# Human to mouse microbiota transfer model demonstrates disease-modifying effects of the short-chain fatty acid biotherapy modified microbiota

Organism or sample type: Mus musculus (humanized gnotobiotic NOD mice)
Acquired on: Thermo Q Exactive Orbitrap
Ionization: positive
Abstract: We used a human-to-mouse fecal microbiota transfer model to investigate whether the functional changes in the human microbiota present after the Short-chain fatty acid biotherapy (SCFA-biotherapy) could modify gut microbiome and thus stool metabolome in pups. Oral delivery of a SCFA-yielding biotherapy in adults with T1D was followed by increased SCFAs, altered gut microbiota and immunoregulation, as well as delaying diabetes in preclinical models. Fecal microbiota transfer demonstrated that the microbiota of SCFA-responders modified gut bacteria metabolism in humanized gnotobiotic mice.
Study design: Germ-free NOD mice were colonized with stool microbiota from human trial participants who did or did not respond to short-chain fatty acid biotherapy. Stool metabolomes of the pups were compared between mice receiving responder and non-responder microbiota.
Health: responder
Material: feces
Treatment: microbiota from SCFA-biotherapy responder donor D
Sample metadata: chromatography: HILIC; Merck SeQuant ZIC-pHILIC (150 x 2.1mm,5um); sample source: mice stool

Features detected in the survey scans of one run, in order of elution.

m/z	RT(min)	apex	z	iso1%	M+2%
316.1391	7.60	2.1e6	-	-	-
338.1599	7.60	2.0e6	-	-	-
350.1730	7.60	2.0e6	-	-	-
364.1881	7.60	2.0e6	-	-	-
250.1443	7.60	2.0e6	-	-	-
242.1392	7.60	1.9e6	-	-	-
320.1623	7.60	1.9e6	-	-	-
352.1880	7.60	1.8e6	-	-	-
381.1671	7.60	1.8e6	-	-	-
345.1821	7.60	1.8e6	-	-	-
358.1495	7.60	1.7e6	-	-	-
218.0821	7.60	1.7e6	-	-	-
355.1676	7.60	1.7e6	-	-	-
180.1024	7.60	1.7e6	-	-	-
366.2035	7.60	1.6e6	-	-	-
280.1545	7.60	1.6e6	-	-	-
251.1393	7.60	1.5e6	-	-	-
237.1349	7.60	1.5e6	-	-	-
278.1389	7.60	1.5e6	-	-	-
360.1924	7.60	1.5e6	-	-	-
388.1876	7.60	1.5e6	-	-	-
264.0986	7.60	1.5e6	-	-	-
447.1290	7.60	1.4e6	-	-	-
396.1292	7.60	1.4e6	-	-	-
227.1398	7.60	1.4e6	-	-	-
308.1497	7.60	1.3e6	-	-	-
361.1754	7.60	1.3e6	-	-	-
378.1185	7.60	1.2e6	-	-	-
181.0977	7.60	1.2e6	-	-	-
275.1393	7.60	1.2e6	-	-	-
358.1983	7.60	1.2e6	-	-	-
183.1134	7.60	1.1e6	-	-	-
172.0973	7.61	5.6e6	-	-	-
325.1385	7.61	5.0e6	1	22	-
174.1130	7.61	4.8e6	-	-	-
283.1656	7.61	4.5e6	-	-	-
327.1540	7.61	4.3e6	-	-	-
262.1076	7.61	3.6e6	-	-	-
290.1236	7.61	3.1e6	-	-	-
188.1286	7.61	3.1e6	-	-	-
425.1928	7.61	3.1e6	-	-	-
317.1136	7.61	3.0e6	-	-	-
153.0662	7.61	2.8e6	-	-	-
323.1598	7.61	2.5e6	-	-	-
343.1299	7.61	2.5e6	-	-	-
550.2946	7.61	2.2e6	-	-	-
274.1767	7.61	2.1e6	-	-	-
363.1552	7.61	2.1e6	-	-	-
312.1929	7.61	1.9e6	-	-	-
395.1815	7.61	1.8e6	-	-	-
288.1928	7.61	1.8e6	-	-	-
258.0799	7.61	1.7e6	-	-	-
320.1130	7.61	1.6e6	-	-	-
444.2138	7.61	1.6e6	-	-	-
630.3045	7.61	1.5e6	-	-	-
249.1241	7.61	1.5e6	-	-	-
543.2771	7.61	1.5e6	-	-	-
557.2997	7.61	1.5e6	-	-	-
302.1039	7.61	1.3e6	-	-	-
124.0759	7.61	1.3e6	-	-	-
197.1291	7.61	1.2e6	-	-	-
247.1088	7.61	1.1e6	-	-	-
372.1649	7.61	1.1e6	-	-	-
313.1184	7.63	3.6e6	-	-	-
549.2920	7.63	3.4e6	-	-	-
264.1232	7.63	2.6e6	-	-	-
218.1392	7.63	2.4e6	-	-	-
347.1608	7.63	1.8e6	-	-	-
431.2154	7.63	1.7e6	-	-	-
306.0975	7.63	1.5e6	-	-	-
227.1508	7.63	1.4e6	-	-	-
305.1137	7.63	1.2e6	-	-	-
258.1343	7.64	5.0e6	-	-	-
341.1704	7.64	4.3e6	-	-	-
479.2141	7.64	3.7e6	-	-	-
191.0920	7.64	3.1e6	-	-	-
301.1036	7.64	2.8e6	-	-	-
300.1577	7.64	1.9e6	-	-	-
297.1573	7.64	1.6e6	-	-	-
133.1015	7.64	1.5e6	-	-	-
357.1789	7.64	1.5e6	-	-	-
258.1236	7.64	1.5e6	-	-	-
214.0905	7.64	1.3e6	-	-	-
132.1022	7.64	1.3e6	-	-	-
378.1549	7.64	1.3e6	-	-	-
252.1235	7.66	3.7e6	-	-	-
186.1131	7.66	3.2e6	-	-	-
105.0548	7.66	3.2e6	-	-	-
216.1026	7.66	3.0e6	-	-	-
269.1742	7.66	2.7e6	-	-	-
255.0867	7.66	2.4e6	-	-	-
276.1082	7.66	2.1e6	-	-	-
228.1600	7.66	2.0e6	-	-	-
87.0442	7.66	1.5e6	-	-	-
368.1339	7.66	1.5e6	-	-	-
247.1295	7.66	1.4e6	-	-	-
189.0695	7.66	1.4e6	-	-	-
195.0658	7.66	1.3e6	-	-	-
298.1772	7.66	1.1e6	-	-	-
284.1255	7.67	3.8e6	-	-	-
263.1033	7.67	3.7e6	-	-	-
230.1393	7.67	2.4e6	-	-	-
269.0661	7.67	2.2e6	-	-	-
264.1086	7.67	2.2e6	-	-	-
304.1880	7.67	1.7e6	-	-	-
299.1730	7.67	1.5e6	-	-	-
415.1300	7.67	1.2e6	-	-	-
359.1820	7.67	1.2e6	-	-	-
222.0768	7.69	5.4e6	-	-	-
226.1191	7.69	4.3e6	-	-	-
270.1336	7.69	3.5e6	-	-	-
156.0659	7.69	3.4e6	-	-	-
228.0695	7.69	2.5e6	-	-	-
295.0793	7.69	2.3e6	-	-	-
258.1459	7.69	2.2e6	-	-	-
101.0599	7.69	1.8e6	-	-	-
230.1586	7.69	1.7e6	-	-	-
325.1043	7.69	1.6e6	-	-	-
260.2590	7.69	1.6e6	-	-	-
659.2016	7.69	1.6e6	-	-	-
330.1677	7.69	1.4e6	-	-	-
217.0720	7.69	1.3e6	-	-	-
213.0761	7.69	1.1e6	-	-	-
216.1235	7.70	5.6e6	-	-	-
296.1126	7.70	4.5e6	-	-	-
332.1836	7.70	4.0e6	1	20	-
287.0557	7.70	3.4e6	-	-	-
99.0442	7.70	1.9e6	-	-	-
408.3116	7.70	1.8e6	-	-	-
304.1521	7.70	1.2e6	-	-	-
301.1530	7.70	1.2e6	-	-	-
332.1334	7.70	1.1e6	-	-	-
364.2235	7.72	2.7e6	-	-	-
214.1192	7.72	2.7e6	-	-	-
278.1020	7.72	2.1e6	-	-	-
369.1771	7.72	2.0e6	-	-	-
173.0814	7.72	1.9e6	-	-	-
162.0765	7.72	1.7e6	-	-	-
195.1134	7.72	1.5e6	-	-	-
306.1557	7.72	1.4e6	-	-	-
149.0712	7.73	2.5e6	-	-	-
282.0969	7.73	1.9e6	-	-	-
331.1505	7.73	1.9e6	-	-	-
255.1070	7.73	1.6e6	-	-	-
658.1985	7.75	5.2e6	-	-	-
339.1068	7.75	2.9e6	-	-	-
147.0768	7.75	1.5e6	-	-	-
108.0445	7.75	1.5e6	-	-	-
467.2879	7.75	1.4e6	-	-	-
153.0550	7.75	1.3e6	-	-	-
287.1248	7.75	1.1e6	-	-	-
223.1083	7.76	4.8e6	-	-	-
506.2795	7.76	3.9e6	1	29	-
231.1342	7.76	3.4e6	-	-	-
355.1503	7.76	1.8e6	-	-	-
125.0712	7.76	1.4e6	-	-	-
162.0554	7.76	1.4e6	-	-	-
403.1847	7.76	1.3e6	-	-	-
298.1277	7.78	3.2e6	-	-	-
248.1496	7.78	2.1e6	-	-	-
200.1287	7.78	2.0e6	-	-	-
224.1128	7.78	2.0e6	-	-	-
197.1011	7.78	1.9e6	-	-	-
181.0694	7.78	1.3e6	-	-	-
266.1025	7.79	4.8e6	-	-	-
290.1026	7.79	3.3e6	-	-	-
120.0446	7.79	1.7e6	-	-	-
252.0866	7.81	5.2e6	-	-	-
226.0716	7.81	4.9e6	-	-	-
322.1278	7.81	2.6e6	-	-	-
208.0611	7.81	1.2e6	-	-	-
232.1079	7.81	1.1e6	-	-	-
166.0867	7.83	5.3e6	-	-	-
315.1545	7.83	3.0e6	-	-	-
316.1888	7.83	2.2e6	-	-	-
281.0928	7.83	1.4e6	-	-	-
184.0974	7.84	4.7e6	-	-	-
294.1328	7.84	3.7e6	-	-	-
239.1026	7.84	3.4e6	-	-	-
233.1025	7.84	2.7e6	-	-	-
405.1663	7.84	1.6e6	-	-	-
225.1067	7.86	2.9e6	-	-	-
320.1257	7.86	2.3e6	-	-	-
244.2638	7.86	1.2e6	-	-	-
288.1440	7.87	3.8e6	-	-	-
234.0877	7.87	3.7e6	-	-	-
493.1416	7.87	2.9e6	-	-	-
628.1871	7.87	2.9e6	-	-	-
282.1464	7.87	2.0e6	-	-	-
235.0605	7.87	1.6e6	-	-	-
181.0864	7.87	1.3e6	-	-	-
467.2523	7.89	1.9e6	-	-	-
387.1876	7.89	1.6e6	-	-	-
345.1120	7.89	1.6e6	-	-	-
378.1186	7.89	1.4e6	-	-	-
378.1690	7.89	1.2e6	-	-	-
382.1136	7.89	1.2e6	-	-	-
352.1698	7.89	1.2e6	-	-	-
280.1401	7.90	1.5e6	-	-	-
166.0503	7.90	1.4e6	-	-	-
